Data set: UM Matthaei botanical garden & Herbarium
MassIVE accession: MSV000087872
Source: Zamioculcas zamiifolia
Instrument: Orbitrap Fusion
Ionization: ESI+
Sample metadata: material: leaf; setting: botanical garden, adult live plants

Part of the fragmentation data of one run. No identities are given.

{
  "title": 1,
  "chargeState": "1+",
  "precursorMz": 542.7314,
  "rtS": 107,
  "ions": {"122.9247": 68, "206.8859": 100, "290.8469": 22}
}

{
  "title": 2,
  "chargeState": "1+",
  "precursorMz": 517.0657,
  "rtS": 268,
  "ions": {"129.0212": 4, "268.9561": 4, "336.7881": 7, "336.8236": 6, "351.0198": 10, "369.0289": 39, "381.0278": 7, "387.0389": 100, "399.0369": 26, "405.0490": 22, "411.0399": 12, "417.0494": 16, "429.0491": 28, "471.0625": 8, "489.0721": 12, "502.2646": 5, "517.0672": 6}
}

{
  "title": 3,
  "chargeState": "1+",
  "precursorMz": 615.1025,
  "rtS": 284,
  "ions": {"133.1584": 6, "175.1948": 6, "313.0703": 7, "336.7947": 7, "336.8319": 11, "337.3071": 6, "343.0820": 8, "351.0191": 9, "369.0283": 31, "381.0293": 12, "387.0386": 100, "399.0384": 31, "405.0479": 23, "411.0394": 12, "417.0532": 29, "425.0557": 7, "429.0486": 23, "435.0397": 9, "443.0671": 8, "453.0503": 19, "471.0557": 29, "477.0508": 11, "489.0681": 32, "495.0572": 8, "513.0703": 10, "531.0828": 8}
}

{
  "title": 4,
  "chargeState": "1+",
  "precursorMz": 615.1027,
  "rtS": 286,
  "ions": {"82.8750": 7, "155.1092": 7, "273.2687": 7, "313.0708": 18, "313.9097": 7, "315.1693": 8, "343.0800": 15, "351.0181": 15, "369.0291": 32, "381.0297": 15, "387.0384": 100, "399.0380": 37, "405.0491": 24, "411.0395": 17, "417.0497": 37, "425.0547": 12, "429.0497": 37, "443.0581": 9, "453.0507": 25, "471.0592": 29, "477.0479": 19, "489.0699": 41, "513.0730": 18, "531.0775": 12}
}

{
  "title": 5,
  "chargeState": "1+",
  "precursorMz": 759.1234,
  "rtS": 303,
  "ions": {"163.0391": 22, "193.0177": 9, "211.0278": 31, "218.9981": 4, "229.0374": 8, "233.8593": 4, "237.0065": 18, "255.0170": 35, "273.0281": 9, "309.0430": 4, "327.0538": 13, "345.0656": 4, "353.0323": 10, "355.0481": 11, "371.0443": 25, "373.0604": 10, "381.0275": 12, "381.1195": 8, "389.0539": 25, "391.0706": 4, "399.0388": 82, "417.0496": 100, "418.7009": 3, "435.0568": 4, "459.0982": 4, "677.0070": 4}
}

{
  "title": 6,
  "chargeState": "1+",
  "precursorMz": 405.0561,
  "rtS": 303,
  "ions": {"70.9337": 5, "163.0391": 11, "225.0133": 100, "231.8656": 6, "239.8372": 6, "251.0552": 6, "301.2512": 7, "336.7750": 14, "336.8136": 8, "336.9834": 6, "367.0379": 6, "405.0553": 30}
}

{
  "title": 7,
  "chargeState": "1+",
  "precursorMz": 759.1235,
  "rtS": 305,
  "ions": {"68.8923": 4, "163.0387": 16, "193.0179": 10, "211.0274": 25, "229.0364": 6, "237.0066": 14, "255.0174": 34, "273.0280": 15, "327.0547": 10, "353.0354": 10, "355.0483": 13, "371.0436": 27, "373.0603": 8, "381.0294": 10, "389.0533": 21, "399.0385": 81, "417.0495": 100, "435.0585": 11, "545.8944": 5, "735.9897": 5}
}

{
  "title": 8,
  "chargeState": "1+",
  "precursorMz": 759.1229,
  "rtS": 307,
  "ions": {"79.0948": 2, "93.0901": 2, "113.8810": 2, "120.0359": 2, "163.0389": 30, "175.0086": 2, "193.0179": 5, "209.0108": 2, "211.0282": 19, "218.9968": 4, "227.0220": 3, "229.0387": 8, "237.0070": 23, "255.0175": 29, "273.0280": 9, "292.7130": 2, "309.0434": 3, "327.0548": 6, "335.0217": 4, "337.0391": 7, "353.0338": 11, "355.0483": 11, "371.0439": 20, "373.0606": 8, "381.0279": 19, "389.0560": 15, "399.0385": 100, "417.0494": 78, "435.0596": 9, "440.0654": 8, "579.0770": 6, "745.8192": 3}
}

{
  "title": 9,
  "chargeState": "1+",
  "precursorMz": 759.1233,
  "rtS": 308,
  "ions": {"59.9960": 2, "78.0859": 3, "163.0392": 13, "193.0172": 5, "211.0277": 18, "218.9969": 2, "229.0382": 7, "237.0068": 20, "240.1302": 2, "255.0173": 23, "273.0283": 6, "299.1198": 2, "311.0549": 2, "327.0544": 11, "335.0214": 5, "345.0652": 5, "353.0316": 12, "355.0476": 14, "371.0445": 18, "373.0583": 7, "381.0275": 21, "389.0550": 13, "399.0385": 100, "415.0371": 3, "417.0495": 71, "435.0601": 8, "440.0637": 5}
}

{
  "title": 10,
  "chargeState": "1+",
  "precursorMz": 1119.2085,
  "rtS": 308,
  "ions": {"79.9714": 3, "106.0917": 3, "108.0415": 3, "163.0391": 10, "207.1462": 4, "211.0279": 7, "237.0073": 13, "255.0180": 14, "353.0331": 7, "355.0491": 8, "371.0438": 15, "373.0596": 5, "381.0273": 18, "389.0543": 10, "397.0222": 9, "399.0384": 100, "415.0337": 11, "417.0491": 80, "433.0458": 7, "435.0623": 8, "440.0662": 9, "561.0685": 5, "577.0651": 10, "579.0826": 33, "595.0767": 9, "597.0926": 6, "613.0853": 15, "759.1241": 9}
}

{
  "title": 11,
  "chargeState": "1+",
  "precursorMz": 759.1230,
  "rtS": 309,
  "ions": {"61.9656": 5, "68.0628": 6, "68.9936": 6, "163.0394": 16, "211.0278": 34, "212.9849": 6, "229.0390": 7, "237.0068": 14, "255.0175": 42, "270.1882": 6, "273.0300": 7, "288.2429": 6, "327.0549": 14, "345.0671": 7, "353.0343": 10, "355.0497": 14, "371.0455": 25, "373.0601": 8, "381.0284": 16, "389.0565": 16, "399.0385": 88, "417.0497": 100, "417.1023": 8, "440.0649": 8, "715.3827": 7}
}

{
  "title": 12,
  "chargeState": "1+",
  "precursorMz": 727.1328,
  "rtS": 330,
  "ions": {"163.0389": 25, "164.0416": 3, "184.1442": 3, "193.0179": 4, "234.0353": 3, "237.0077": 8, "255.0173": 21, "273.0276": 35, "273.0518": 3, "336.7606": 3, "339.0547": 6, "355.0491": 51, "357.0654": 36, "373.0598": 100, "375.0750": 10, "383.0413": 6, "396.0761": 7, "401.0552": 19, "417.0520": 5, "419.0653": 11, "435.0618": 5, "493.2991": 4, "505.3927": 4, "519.0983": 10, "548.4777": 4, "565.0996": 4, "574.3216": 3}
}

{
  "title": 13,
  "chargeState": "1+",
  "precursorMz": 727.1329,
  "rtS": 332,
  "ions": {"59.0631": 2, "79.0064": 3, "150.1153": 3, "163.0390": 15, "218.9982": 4, "237.0075": 6, "255.0182": 25, "273.0278": 29, "339.0534": 8, "355.0493": 44, "357.0640": 34, "373.0594": 100, "375.0751": 5, "383.0435": 10, "391.0692": 4, "396.0750": 5, "401.0526": 14, "417.0519": 4, "419.0643": 8, "519.0952": 7, "547.1067": 3, "563.0920": 3}
}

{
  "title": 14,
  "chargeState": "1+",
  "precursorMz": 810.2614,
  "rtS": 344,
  "ions": {"57.9724": 2, "63.0730": 2, "123.1387": 3, "135.0445": 15, "139.0391": 45, "163.0391": 12, "181.0497": 80, "195.1018": 6, "203.0344": 8, "231.0287": 4, "249.0549": 4, "267.0667": 9, "277.0490": 8, "279.0658": 9, "281.0440": 8, "285.0771": 4, "295.0602": 53, "297.0765": 13, "313.0715": 9, "313.1439": 4, "323.0550": 100, "341.0656": 22, "372.3836": 4, "397.1287": 5, "493.1140": 7, "521.1088": 24}
}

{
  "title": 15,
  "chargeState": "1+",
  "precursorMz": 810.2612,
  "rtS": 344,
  "ions": {"111.0437": 2, "135.0442": 15, "137.0593": 2, "139.0389": 44, "163.0388": 16, "181.0495": 78, "195.1021": 7, "203.0340": 7, "231.0284": 4, "249.0548": 7, "251.0712": 3, "267.0655": 6, "277.0489": 10, "279.0648": 13, "281.0453": 5, "285.0756": 6, "295.0600": 55, "297.0761": 14, "305.0425": 3, "313.0712": 9, "313.1446": 3, "323.0548": 100, "341.0652": 18, "341.1360": 3, "350.8459": 2, "351.1211": 4, "385.1324": 2, "397.1274": 6, "451.5241": 2, "493.1133": 8, "521.1076": 23, "747.2543": 3}
}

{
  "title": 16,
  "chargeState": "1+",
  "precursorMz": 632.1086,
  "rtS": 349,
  "ions": {"76.0087": 3, "211.0282": 4, "237.0073": 22, "255.0179": 10, "371.0434": 7, "393.0308": 13, "397.0218": 7, "403.0702": 10, "411.0391": 29, "427.0333": 5, "429.0496": 100, "447.0599": 59, "452.0655": 5, "521.2658": 4, "545.0812": 5, "555.0591": 6, "563.0864": 8, "573.0773": 7, "591.0825": 34, "606.6613": 4, "609.0916": 11}
}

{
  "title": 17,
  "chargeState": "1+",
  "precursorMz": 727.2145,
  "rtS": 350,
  "ions": {"102.0983": 6, "113.0919": 5, "159.0928": 6, "188.0705": 14, "196.0603": 13, "196.8298": 6, "275.1977": 7, "325.1185": 100, "336.1110": 30, "423.3819": 7, "468.8380": 7, "484.5825": 7}
}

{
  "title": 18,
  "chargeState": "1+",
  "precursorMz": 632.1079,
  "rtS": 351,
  "ions": {"106.9295": 3, "189.7872": 3, "204.2077": 4, "211.0283": 5, "218.9964": 6, "237.0069": 20, "255.0179": 10, "327.1748": 4, "371.0440": 7, "393.0288": 11, "397.0243": 8, "403.0686": 16, "411.0375": 28, "415.0309": 6, "429.0495": 100, "447.0598": 69, "452.0669": 5, "470.0804": 4, "545.0721": 6, "555.0588": 7, "563.0853": 8, "573.0726": 9, "591.0822": 53, "609.0963": 9}
}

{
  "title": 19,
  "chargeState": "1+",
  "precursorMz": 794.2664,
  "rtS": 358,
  "ions": {"87.0886": 5, "123.0442": 10, "135.0440": 12, "139.0390": 35, "163.0391": 12, "165.0549": 22, "181.0496": 67, "195.1013": 11, "203.0343": 6, "249.0550": 9, "277.0499": 11, "279.0659": 11, "295.0602": 52, "297.0762": 7, "313.0706": 12, "323.0552": 100, "336.7656": 11, "336.8029": 10, "341.0657": 17, "402.1519": 5, "505.1022": 8, "521.1071": 15, "745.8802": 9}
}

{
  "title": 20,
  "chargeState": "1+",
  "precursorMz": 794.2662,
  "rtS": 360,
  "ions": {"119.0495": 11, "123.0444": 29, "135.0442": 4, "139.0389": 15, "147.0440": 17, "163.0389": 6, "165.0547": 100, "181.0492": 10, "187.0390": 3, "195.1023": 6, "203.0341": 5, "231.0293": 4, "249.0553": 7, "251.0699": 3, "267.0648": 10, "277.0495": 8, "279.0652": 12, "281.0444": 5, "285.0765": 3, "295.0605": 48, "297.0760": 16, "313.0706": 16, "313.1440": 4, "323.0551": 89, "341.0666": 15, "341.1375": 4, "351.1245": 3, "369.1312": 3, "397.1284": 8, "477.1200": 4, "505.1136": 16}
}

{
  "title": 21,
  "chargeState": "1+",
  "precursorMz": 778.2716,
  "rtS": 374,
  "ions": {"119.0493": 12, "123.0442": 26, "139.0390": 10, "147.0441": 20, "163.0392": 4, "165.0547": 100, "187.0398": 3, "195.1020": 5, "203.0343": 3, "231.0289": 4, "233.0629": 2, "249.0550": 6, "251.0688": 3, "267.0642": 8, "269.0817": 3, "277.0504": 7, "279.0649": 11, "281.0443": 5, "285.0754": 2, "295.0264": 2, "295.0599": 48, "297.0759": 15, "313.0700": 15, "313.1431": 3, "323.0548": 89, "341.0663": 14, "351.1232": 3, "397.1288": 8, "477.1159": 2, "505.1152": 14, "532.8851": 2, "650.7763": 2, "745.1769": 2}
}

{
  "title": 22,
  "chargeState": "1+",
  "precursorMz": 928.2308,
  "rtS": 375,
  "ions": {"153.0550": 5, "163.0390": 100, "181.0506": 6, "203.0339": 20, "221.0464": 2, "353.0662": 20, "353.1059": 2, "371.0777": 3, "401.0891": 7, "551.1187": 6}
}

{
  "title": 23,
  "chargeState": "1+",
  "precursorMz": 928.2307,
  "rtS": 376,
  "ions": {"84.9515": 3, "153.0556": 3, "163.0389": 100, "181.0500": 3, "203.0334": 19, "203.0633": 3, "260.8604": 3, "277.9207": 3, "347.7192": 3, "353.0661": 14, "401.0866": 6, "420.8141": 2, "437.8818": 3, "530.5063": 3, "551.1177": 5}
}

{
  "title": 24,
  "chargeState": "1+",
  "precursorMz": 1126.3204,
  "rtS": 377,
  "ions": {"153.0546": 24, "173.0231": 6, "181.0492": 3, "195.0652": 10, "196.0731": 17, "325.0705": 8, "357.0967": 100, "371.0761": 37, "523.1234": 11}
}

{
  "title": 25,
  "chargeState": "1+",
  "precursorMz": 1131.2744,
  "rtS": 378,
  "ions": {"175.0365": 2, "196.0730": 3, "221.0421": 32, "357.0964": 8, "371.0761": 3, "379.0785": 10, "397.0893": 27, "577.1320": 100}
}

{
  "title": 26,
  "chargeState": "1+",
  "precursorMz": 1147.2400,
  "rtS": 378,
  "ions": {"153.0549": 5, "203.0191": 4, "227.0231": 5, "233.8443": 4, "358.0939": 4, "381.0282": 27, "399.0385": 30, "431.0645": 41, "435.3952": 4, "449.0746": 29, "498.1345": 4, "505.4919": 5, "549.1044": 6, "561.0683": 12, "565.0981": 10, "575.0872": 8, "593.0970": 100, "611.1047": 13, "634.1276": 6, "769.1398": 8, "873.5621": 5, "1128.4030": 4}
}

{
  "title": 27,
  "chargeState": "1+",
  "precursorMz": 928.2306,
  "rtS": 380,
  "ions": {"145.0285": 2, "153.0552": 3, "163.0390": 100, "191.0338": 3, "203.0341": 8, "221.0446": 35, "353.0651": 22, "371.0764": 58, "401.0861": 4, "533.1068": 4, "551.1183": 6}
}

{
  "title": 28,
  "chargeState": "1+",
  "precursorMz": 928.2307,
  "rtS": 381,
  "ions": {"153.0552": 3, "163.0390": 100, "191.0338": 3, "203.0340": 13, "221.0445": 31, "343.0816": 3, "353.0654": 26, "371.0761": 64, "401.0858": 7, "533.1100": 4, "551.1167": 7}
}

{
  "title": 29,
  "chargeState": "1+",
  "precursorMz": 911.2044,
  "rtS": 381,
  "ions": {"65.0672": 5, "163.0392": 100, "181.0494": 7, "193.8687": 5, "203.0342": 19, "203.1379": 5, "221.0453": 33, "353.0654": 20, "360.9378": 7, "371.0771": 37, "373.8365": 7, "401.0880": 10, "540.6883": 6, "745.1804": 7, "899.7766": 8}
}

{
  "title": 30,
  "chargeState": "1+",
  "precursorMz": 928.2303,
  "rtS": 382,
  "ions": {"153.0554": 3, "163.0390": 100, "173.0241": 2, "203.0338": 17, "221.0443": 17, "343.0814": 4, "353.0656": 33, "371.0760": 37, "401.0872": 3, "533.1096": 4, "551.1187": 4}
}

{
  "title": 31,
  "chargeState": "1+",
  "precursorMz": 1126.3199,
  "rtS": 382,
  "ions": {"153.0547": 29, "173.0235": 7, "181.0493": 3, "191.0344": 2, "195.0653": 9, "196.0731": 16, "325.0708": 8, "357.0968": 100, "371.0761": 35, "523.1231": 12}
}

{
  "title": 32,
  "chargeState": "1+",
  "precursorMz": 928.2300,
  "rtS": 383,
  "ions": {"153.0549": 3, "163.0390": 100, "203.0338": 19, "221.0443": 11, "343.0811": 6, "353.0656": 34, "353.1063": 2, "371.0765": 25, "401.0883": 3, "533.1044": 3, "551.1183": 4}
}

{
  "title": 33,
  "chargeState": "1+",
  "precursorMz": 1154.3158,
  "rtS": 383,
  "ions": {"153.0547": 24, "163.0386": 3, "173.0239": 8, "181.0498": 7, "191.0346": 3, "193.0502": 3, "195.0654": 9, "196.0730": 14, "203.0339": 11, "224.0681": 6, "293.0450": 6, "321.0367": 3, "325.0717": 8, "353.0652": 16, "357.0968": 73, "371.0764": 33, "385.0918": 100, "523.1230": 11, "551.1198": 4, "599.1106": 3}
}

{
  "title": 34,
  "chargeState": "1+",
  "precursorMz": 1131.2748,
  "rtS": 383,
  "ions": {"111.9620": 2, "151.1432": 2, "153.0545": 3, "175.0371": 3, "196.0729": 3, "221.0420": 33, "269.9866": 2, "336.7474": 3, "336.7823": 3, "357.0984": 8, "379.0775": 11, "394.9504": 2, "397.0893": 29, "397.1375": 2, "577.1320": 100, "658.5534": 3, "704.4106": 2, "745.7938": 3, "781.6443": 2}
}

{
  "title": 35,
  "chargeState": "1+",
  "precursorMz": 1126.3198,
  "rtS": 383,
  "ions": {"153.0547": 26, "173.0235": 7, "181.0495": 3, "195.0653": 10, "196.0731": 19, "325.0706": 10, "357.0968": 100, "371.0763": 38, "523.1240": 12}
}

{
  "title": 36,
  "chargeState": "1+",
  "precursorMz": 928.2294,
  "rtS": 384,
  "ions": {"145.8486": 3, "163.0390": 100, "203.0347": 18, "221.0449": 9, "302.3540": 3, "353.0656": 32, "371.0774": 12, "401.0865": 4, "551.1192": 4}
}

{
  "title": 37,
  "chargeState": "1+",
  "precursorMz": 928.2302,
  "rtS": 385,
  "ions": {"153.0544": 3, "163.0390": 100, "173.0232": 3, "203.0338": 24, "221.0451": 2, "325.0706": 3, "343.0801": 5, "353.0656": 36, "371.0761": 6, "533.1070": 3, "551.1215": 2}
}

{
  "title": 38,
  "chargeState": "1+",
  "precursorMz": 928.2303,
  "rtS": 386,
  "ions": {"153.0549": 3, "163.0389": 100, "173.0231": 2, "203.0339": 23, "221.0445": 3, "343.0819": 4, "353.0654": 39, "371.0756": 5, "533.1063": 3, "551.1183": 3}
}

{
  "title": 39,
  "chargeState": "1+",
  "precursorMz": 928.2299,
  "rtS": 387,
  "ions": {"163.0390": 100, "203.0338": 26, "221.0453": 3, "325.0682": 3, "343.0869": 3, "353.0656": 40, "358.8613": 2, "371.0757": 5, "533.1080": 3, "740.3010": 2, "746.9666": 3}
}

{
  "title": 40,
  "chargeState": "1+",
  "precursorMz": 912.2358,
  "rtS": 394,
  "ions": {"157.8008": 3, "163.0390": 100, "191.0339": 7, "203.0339": 7, "221.0442": 50, "246.2098": 4, "333.3924": 3, "336.8134": 8, "336.8557": 5, "353.0650": 19, "362.8990": 3, "371.0763": 81, "385.0915": 8, "401.0873": 6, "456.4822": 4, "473.1905": 4, "535.1219": 8, "551.1210": 7, "745.8354": 5}
}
